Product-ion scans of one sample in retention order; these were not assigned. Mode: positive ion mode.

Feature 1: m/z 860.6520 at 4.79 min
860.6472 55
843.6270 13
322.1938 20
321.1921 96
319.2134 12
276.1866 11
275.1829 63
270.2326 18
269.2290 100
257.1686 17
232.1566 10
231.1523 38
221.0936 23
219.1136 14
201.1004 10
177.0840 41
175.0829 49
161.0656 19
133.0506 81
133.0295 13
111.0776 17
89.0159 40

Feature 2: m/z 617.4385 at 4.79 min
617.4398 100
615.4796 11
615.4198 4
614.4653 6
558.0143 30
540.0035 73
477.9843 28
475.9880 20
457.9777 6
455.9793 13
415.9628 9
413.9678 10
393.9587 16
373.9530 4
351.9474 7
331.9410 11
323.1295 14
295.1304 7
289.9242 4
285.1895 7
245.0758 3
105.0283 6

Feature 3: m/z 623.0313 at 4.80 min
623.0323 100
558.0145 30
541.0052 9
540.0032 90
477.9838 32
475.9888 21
457.9783 5
455.9807 17
415.9642 13
413.9689 12
393.9610 20
373.9520 4
353.9439 5
351.9464 6
331.9398 9
289.9260 6
287.9301 4
125.9547 4

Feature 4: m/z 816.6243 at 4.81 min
814.5787 16
813.6053 28
342.2571 15
341.2531 89
322.1939 13
321.1910 74
319.2679 27
275.1822 74
269.2293 100
257.1699 21
255.2154 14
231.1525 49
221.0948 18
205.0966 19
177.0833 31
175.0826 54
161.0650 22
147.0474 13
133.0505 69
133.0278 17
111.0774 20
89.0167 31

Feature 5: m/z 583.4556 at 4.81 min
583.4507 48
581.4381 100
580.4609 10
558.0150 14
475.9829 4
281.1568 7
263.1483 4
247.1467 4
219.1153 10
218.9530 4
216.9578 6
196.1149 7
195.1115 25
173.1024 4
163.0811 3
151.1145 3
149.0994 5
139.0413 6
124.0485 6
123.0445 3
109.0611 7
95.0432 4

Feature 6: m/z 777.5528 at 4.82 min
777.5532 100
775.5417 8
774.5463 2
739.3708 1
621.4209 1
535.3231 1
507.2891 1
505.3293 1
447.2823 1
373.1495 1
371.1498 5
341.2529 1
309.2635 1
275.1833 1
255.2114 2
233.1565 1
231.1506 1
177.0821 1
175.0828 1
133.0503 1
117.0533 1
89.0151 1

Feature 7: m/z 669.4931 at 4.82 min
669.4964 90
667.5102 47
425.2839 10
355.1993 10
276.1878 14
275.1830 48
270.2331 12
269.2306 61
231.1512 85
227.1773 17
219.1128 15
201.1015 13
176.0868 12
175.0827 100
165.0601 11
161.0659 28
147.0481 12
135.0435 10
133.0514 32
133.0291 43
111.0775 17
89.0159 26

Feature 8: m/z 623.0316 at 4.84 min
623.0317 100
558.0143 27
541.0052 10
540.0027 81
477.9841 31
475.9881 16
457.9757 5
455.9808 14
415.9620 11
413.9684 10
393.9611 16
353.9419 4
351.9469 5
331.9397 8
289.9270 5
275.1825 4
258.1580 7
257.1551 30
231.1505 4
175.0826 6

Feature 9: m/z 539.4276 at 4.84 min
537.4084 3
343.1988 6
285.1875 4
281.1574 16
196.1152 11
195.1115 100
167.1122 9
151.1151 14
149.0996 11
139.0410 9
137.0618 4
125.0597 3
109.0615 9

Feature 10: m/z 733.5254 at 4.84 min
733.5252 100
731.5117 21
731.4139 2
731.3576 1
730.5377 7
729.5460 1
491.2919 2
464.2675 2
463.2608 6
443.2069 2
341.2589 2
319.2693 1
309.2624 2
299.2126 1
281.2279 1
229.1227 2
177.0840 2
133.0502 2
124.0482 4
115.0367 1
109.0607 1
97.0213 1

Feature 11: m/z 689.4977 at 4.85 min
689.4983 100
687.4825 21
687.3943 1
686.5095 3
447.2638 2
420.2332 2
419.2320 7
343.2390 1
300.2118 2
299.2057 14
283.2007 1
283.0930 1
281.1900 1
275.1443 1
229.1224 3
197.1278 1
195.0995 1
151.0610 1
146.9594 1
133.0501 2
124.0504 1
109.0610 1

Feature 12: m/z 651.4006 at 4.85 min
651.3993 100
649.4678 98
649.3695 12
648.4832 19
648.4407 19
413.3163 10
371.2329 12
341.2515 9
339.1467 38
285.2592 11
283.2471 19
275.1835 14
231.1503 10
221.0928 14
219.1145 22
175.0864 11
173.1041 8
161.0648 10
133.0645 17
124.0496 18
117.0545 10
85.0568 9

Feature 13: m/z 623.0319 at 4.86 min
623.0318 100
559.0161 4
558.0147 29
541.0052 10
540.0030 90
478.9797 4
477.9833 32
475.9885 17
457.9760 6
455.9802 18
415.9644 12
413.9675 11
395.9577 4
393.9609 18
353.9426 4
351.9471 7
331.9398 9
289.9252 5

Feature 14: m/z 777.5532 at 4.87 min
777.5530 100
775.5391 3
774.5452 2
773.5533 1
507.2831 1
373.1483 2
372.1530 1
371.1514 5
323.1974 1
322.1951 2
321.1918 2
281.1402 1
237.1267 1
222.0993 1
221.0946 1
175.0834 1
133.0506 1

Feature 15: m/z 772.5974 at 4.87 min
772.5908 14
770.5812 4
770.4725 8
769.5745 4
769.4691 12
323.1987 3
322.1948 17
321.1919 100
277.1616 3
275.1828 5
269.2296 5
265.1234 5
231.1516 4
221.0937 34
177.0838 3
175.0827 8
133.0491 8
89.0151 5
84.9835 5

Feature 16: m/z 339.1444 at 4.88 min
339.1452 36
256.2403 7
231.1985 5
165.0997 5
161.1013 11
159.0838 5
157.0671 6
151.0050 5
149.0611 5
142.9037 100
138.0656 6
135.0456 9
133.0667 5
131.0470 5
121.0608 5
121.0269 4
109.0595 6
109.0240 6
103.0340 11
101.0547 5
100.0360 5
95.0433 10

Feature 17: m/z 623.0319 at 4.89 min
623.0320 100
558.0135 30
541.0047 10
540.0028 90
478.9832 4
477.9834 35
475.9882 20
457.9776 5
455.9801 18
415.9633 12
413.9674 14
395.9596 4
393.9610 17
373.9521 4
353.9429 4
351.9478 8
331.9400 11
289.9256 6
269.9181 4
175.0823 4
125.9547 4

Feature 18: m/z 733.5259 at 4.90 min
733.5253 100
731.5077 3
730.5368 1
463.2595 1
371.1503 1
323.1999 1
322.1927 2
321.1930 1
222.0990 1
221.0932 1
124.0491 1

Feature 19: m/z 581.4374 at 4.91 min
581.4375 100
579.4572 5
578.4362 1
558.0159 1
275.1861 1
259.1565 1
255.2235 1
254.2267 5
248.1538 1
247.1490 4
231.1542 1
226.1947 2
219.1177 1
217.0984 1
175.0823 1
147.0839 1
147.0474 2
133.0499 1
133.0291 1
124.0487 1
105.0283 1
89.0168 1

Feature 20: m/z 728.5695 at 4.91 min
726.5508 4
725.5519 7
435.3618 5
322.1949 22
321.1917 100
296.2793 4
277.1617 4
265.1253 5
222.0958 7
221.0936 44
203.0821 4
175.0819 7
133.0510 6
84.9838 9

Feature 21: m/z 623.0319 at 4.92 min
623.0323 100
559.0167 3
558.0156 25
541.0060 9
540.0034 82
478.9825 4
477.9835 33
475.9877 17
457.9777 5
455.9799 17
415.9644 11
413.9672 11
393.9605 17
351.9478 7
331.9397 8
291.9228 4
290.9113 4
289.9247 5
287.9307 4
125.9547 4

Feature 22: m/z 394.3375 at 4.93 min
394.3377 100
361.3235 1
360.3140 2
324.2498 2
323.2465 5
322.2397 6
297.2042 1
269.1703 1
268.1616 2
259.2176 1
253.1412 1
177.1370 1
161.1024 1
149.0679 1
135.0653 1
134.0610 17
133.0558 1
124.0476 1
123.0407 1
109.0611 1
107.0469 1
97.0229 1

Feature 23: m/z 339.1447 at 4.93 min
339.1449 26
337.1073 5
249.0887 5
209.0571 4
201.1014 5
167.0772 7
161.0636 6
157.0715 5
153.0586 6
144.9023 5
142.9043 100
137.0589 11
135.0819 8
123.0808 5
123.0426 14
113.0211 6
111.0047 7
109.0601 10
109.0238 15
107.0459 7
95.0435 7
86.9990 6

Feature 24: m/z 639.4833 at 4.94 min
639.4805 100
637.4668 7
636.4894 5
432.2920 2
385.2842 1
371.2276 1
300.2093 1
296.2792 3
293.1595 1
281.1201 1
268.2425 1
238.0939 2
237.0905 11
219.0782 1
209.0934 6
195.1108 3
191.0794 1
181.0201 1
167.1137 1
151.1166 1
149.1008 1
109.0604 1

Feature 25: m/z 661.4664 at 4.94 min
661.4667 100
659.4813 19
658.4697 4
607.3944 9
605.4021 5
552.3327 5
551.3261 15
496.2640 6
495.2607 29
450.3014 21
449.2984 46
439.1933 7
394.2361 4
393.2337 9
337.1659 4
321.1898 9
299.2044 5
293.1977 6
281.2313 4
271.1716 8
229.1212 7
195.1114 7

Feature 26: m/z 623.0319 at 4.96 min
623.0321 100
621.4696 4
558.0140 29
541.0059 10
540.0032 87
477.9836 33
475.9885 20
457.9778 4
455.9810 16
415.9630 11
413.9682 12
393.9603 19
353.9438 4
351.9478 7
331.9395 10
321.1923 4
291.9218 4
289.9258 4
269.9196 4
229.1206 7

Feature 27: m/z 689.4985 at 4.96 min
689.4984 100
687.4815 12
686.5131 4
419.2270 3
373.1478 4
372.1559 2
371.1515 9
333.1731 1
322.1972 1
282.1564 1
281.1550 4
239.1405 1
237.1271 6
225.0887 2
209.1270 3
181.0573 2
167.1133 3
153.0571 1
133.0497 1
124.0482 1
123.0778 1
117.0324 2

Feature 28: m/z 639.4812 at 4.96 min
639.4810 100
637.4926 10
637.4715 10
636.4902 4
603.4077 2
575.4668 1
525.3317 3
385.2810 2
322.1938 5
321.1917 22
296.2779 4
277.1639 2
268.2455 2
237.0890 5
222.0980 4
221.0941 26
209.0935 1
203.0815 3
176.0871 1
175.0814 5
89.0151 2
84.9831 3

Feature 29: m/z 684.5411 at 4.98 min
682.5339 65
681.5283 100
681.4407 11
427.2591 5
322.1972 22
321.1918 85
297.2819 5
296.2770 44
281.1353 21
277.1605 12
268.2440 6
265.1228 7
241.1959 6
237.1257 8
233.1325 7
222.0974 18
221.0938 97
203.0796 5
181.0560 9
175.0821 17
117.0308 10
84.9838 24

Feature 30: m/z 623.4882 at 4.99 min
623.4845 7
621.4661 5
558.0137 32
541.0057 12
540.0028 100
478.9835 5
477.9838 36
475.9880 23
457.9771 5
455.9806 17
415.9634 12
413.9671 14
393.9605 20
351.9482 8
331.9397 10
322.1942 6
321.1912 28
289.9259 7
221.0937 28
199.1437 5
175.0828 9
84.9838 6

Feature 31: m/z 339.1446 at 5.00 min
339.1451 47
225.0918 4
191.1131 5
144.9018 8
142.9045 100
137.0600 5
136.0505 4
125.0590 4
123.0419 14
119.0459 4
109.0576 6
103.0331 10
97.0581 5
84.0384 6

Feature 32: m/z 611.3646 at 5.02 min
611.3640 4
609.4715 6
556.3035 8
555.2991 21
501.2409 6
500.2390 33
499.2354 100
444.1736 12
443.1697 36
387.1048 10

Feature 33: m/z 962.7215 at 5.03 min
962.7217 42
945.6955 8
531.4388 8
284.2481 15
283.2462 100
277.1955 9
276.1856 13
275.1820 46
257.1721 12
255.2114 13
231.1525 30
221.1164 14
219.1113 10
205.0964 10
177.0837 32
175.0833 38
161.0652 13
133.0504 69
133.0304 13
121.0271 9
89.0154 23
87.0000 9

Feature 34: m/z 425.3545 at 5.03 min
422.3015 5
366.2450 3
175.0884 4
173.0538 6
161.1010 3
156.0405 12
155.0384 100
145.0683 3
128.0432 4
127.0397 42
124.0493 12
123.0415 3
109.0606 4
109.0249 43
85.0575 17
83.0402 5
81.0244 26
71.0373 12

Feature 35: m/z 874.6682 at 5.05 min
874.6685 50
857.6430 15
601.3922 11
531.3142 11
319.2127 10
284.2496 17
283.2458 100
276.1861 13
275.1826 64
257.1708 16
231.1521 43
221.1167 9
219.1133 13
205.0971 11
201.1019 11
177.0834 40
175.0823 48
161.0648 16
133.0502 78
133.0296 17
111.0777 16
89.0157 36

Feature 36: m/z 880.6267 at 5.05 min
880.6264 50
879.6231 100

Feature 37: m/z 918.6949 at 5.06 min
918.6963 55
575.3448 9
319.2150 13
284.2461 18
283.2464 100
277.1982 10
275.1816 55
257.1719 16
255.2117 51
232.1543 8
231.1520 39
221.1151 9
219.1163 10
205.0963 14
201.1029 15
177.0826 36
175.0817 39
161.0654 21
133.0501 78
133.0292 19
131.0343 12
89.0168 27

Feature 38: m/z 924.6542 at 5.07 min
924.6547 100
923.0250 3
922.6403 4
922.0150 10
921.6341 7
920.6690 2
465.2414 5
386.2892 6
386.2444 2
385.2827 24
309.2607 2
284.2469 2
283.2489 2
281.2321 2
279.2104 3
275.1841 5
232.1564 2
231.1531 2
177.0832 3
175.0826 5
133.0494 6
89.0163 3

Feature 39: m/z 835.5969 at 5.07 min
835.5958 100
832.6474 1
284.2492 1
283.2462 1
276.1859 1
275.1816 1
231.1536 1
177.0840 1
176.0858 1
175.0822 1
133.0506 1
133.0295 1
89.0162 1

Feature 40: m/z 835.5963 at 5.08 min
835.5961 100
832.6383 1
341.1415 1
323.1275 1
284.2501 1
283.2463 1
276.1861 1
275.1824 1
232.1563 1
231.1522 1
177.0846 1
175.0826 1
133.0500 1
89.0163 1

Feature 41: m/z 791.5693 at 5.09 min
791.5689 100
535.3207 1
175.0824 1

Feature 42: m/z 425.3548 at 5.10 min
173.0510 4
156.0432 7
155.0385 100
127.0387 35
109.0254 34
85.0565 24
81.0242 27
71.0369 8

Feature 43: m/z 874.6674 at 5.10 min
874.6644 25
872.6614 5
871.6513 5
871.6156 5
448.3403 6
447.3367 19
283.2456 21
277.1984 9
275.1847 7
256.2151 12
255.2117 100
233.1691 6
231.1508 10
221.1145 4
205.0968 5
201.1042 4
177.0845 6
175.0822 9
161.0652 6
133.0512 26
111.0771 6
89.0164 8

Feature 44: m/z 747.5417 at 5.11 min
747.5417 100
491.2930 1

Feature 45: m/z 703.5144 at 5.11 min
703.5146 100
701.4966 1
447.2657 2

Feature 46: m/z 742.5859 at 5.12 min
739.5627 10
725.5590 11
469.3110 22
399.2296 26
319.2117 10
284.2477 13
283.2458 82
276.1861 18
275.1825 100
257.1704 16
247.1487 21
232.1558 13
231.1521 86
219.1133 14
201.1012 18
177.0839 29
175.0822 98
161.0649 28
133.0503 59
133.0298 26
111.0776 20
89.0155 37

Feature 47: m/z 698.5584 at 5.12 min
695.5444 12
425.2833 31
356.2036 10
355.1989 35
319.2126 13
284.2493 14
283.2456 63
276.1860 22
275.1828 100
232.1558 17
231.1517 85
219.1149 15
201.1021 11
177.0833 14
176.0865 11
175.0824 94
161.0650 24
147.0476 10
133.0503 57
133.0294 31
111.0772 20
89.0158 30

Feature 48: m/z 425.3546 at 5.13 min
156.0425 11
155.0383 100
127.0388 35
110.0280 4
109.0248 36
85.0565 14
81.0242 26
71.0372 6

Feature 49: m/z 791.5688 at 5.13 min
791.5702 100
789.5513 12
788.6008 4
787.5955 4
389.1200 2
342.1432 4
341.1415 16
324.1336 6
323.1279 26
297.1458 2
295.1325 9
281.2327 2
275.1958 1
255.0991 2
246.0811 1
245.0745 3
219.0962 2
175.0839 2
133.0518 2
133.0296 2
124.0482 2
105.0296 4

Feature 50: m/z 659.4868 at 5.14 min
659.4865 100
657.4710 31
600.3986 1
495.2633 1
403.2363 5

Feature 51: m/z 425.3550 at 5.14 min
156.0417 9
155.0379 100
128.0423 3
127.0385 34
109.0247 42
85.0561 14
81.0240 27
71.0370 9

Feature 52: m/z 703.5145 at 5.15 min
703.5142 100
701.4953 11
701.4284 2
700.5400 4
448.2665 1
447.2662 2
385.2772 1
341.1427 2
339.2361 1
325.2605 1
324.1338 1
323.1296 4
295.2126 1
295.1313 2
281.2315 1
277.2004 1
275.1827 1
245.0746 1
231.1527 1
175.0815 1
105.0282 1
89.0159 1

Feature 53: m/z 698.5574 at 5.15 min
696.5437 43
696.5142 36
695.5426 100
695.4443 19
425.2813 30
355.2006 19
321.1898 13
293.1966 17
283.2448 64
276.1859 17
275.1826 71
255.2136 41
247.1480 26
231.1519 69
219.1128 15
177.0827 15
176.0869 16
175.0833 65
133.0505 34
133.0308 18
111.0781 22
89.0163 25

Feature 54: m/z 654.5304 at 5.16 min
652.5193 42
651.5166 84
600.2576 11
599.2532 23
543.1877 31
369.1721 24
313.1034 19
283.2461 11
281.1570 7
275.1791 13
256.2154 14
255.2122 100
249.1275 19
231.1508 9
220.1550 7
219.1509 31
195.1115 12
193.0588 14
180.9983 11
175.0833 13
163.0809 24
133.0508 8

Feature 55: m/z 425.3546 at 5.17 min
173.0509 4
156.0422 9
155.0383 100
127.0387 44
109.0248 46
85.0559 14
81.0241 34
71.0367 9

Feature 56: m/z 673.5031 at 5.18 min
673.5014 100
671.5013 46
671.3911 3
670.5061 8
655.5231 3
637.4961 4
599.2521 3
431.2519 4
429.3108 5
387.2271 3
343.2019 3
325.1884 6
297.2235 5
281.2308 15
281.1562 12
269.1926 4
265.1595 10
196.1140 4
195.1114 27
186.0860 4
149.1002 3
133.0522 3

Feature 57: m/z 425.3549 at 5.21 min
385.1649 9
173.0515 4
156.0435 8
155.0384 100
127.0386 33
123.0430 4
109.0252 52
85.0562 8
81.0242 39
71.0363 5

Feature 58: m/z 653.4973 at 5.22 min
653.4981 100
651.5127 6
651.3924 1
650.4426 1
600.2531 1
599.2499 1
543.1867 1
473.3383 1
429.3081 2
369.1706 1
313.1048 1
286.1933 1
285.1897 1
255.2097 2
247.1491 2
219.1154 1
180.9977 1
147.0847 1

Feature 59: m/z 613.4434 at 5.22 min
613.4431 100
611.4814 32
611.3448 4
610.4735 54
555.3638 2
533.3406 5
474.3373 7
473.3386 25
430.3218 3
429.3098 11
381.2486 3
285.1893 5
281.1557 3
278.2013 4
265.1623 3
251.1441 4
195.1105 11
154.0280 3
153.0599 4
133.0498 2
125.0596 3
124.0491 5

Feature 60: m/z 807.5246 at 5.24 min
805.5845 29
281.2292 4
196.1151 12
195.1115 100
167.1127 24
153.0586 5
151.1157 30
149.0993 22
139.0409 20
125.0591 7
111.0403 4
109.0612 18
95.0428 5

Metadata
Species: Pseudo-nitzschia multistriata
Instrument: impact HD
Extract: methanol; C18 solid phase extraction
Material: culture supernatant (exometabolome)
Data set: Pseudo-nitzschia multistriata
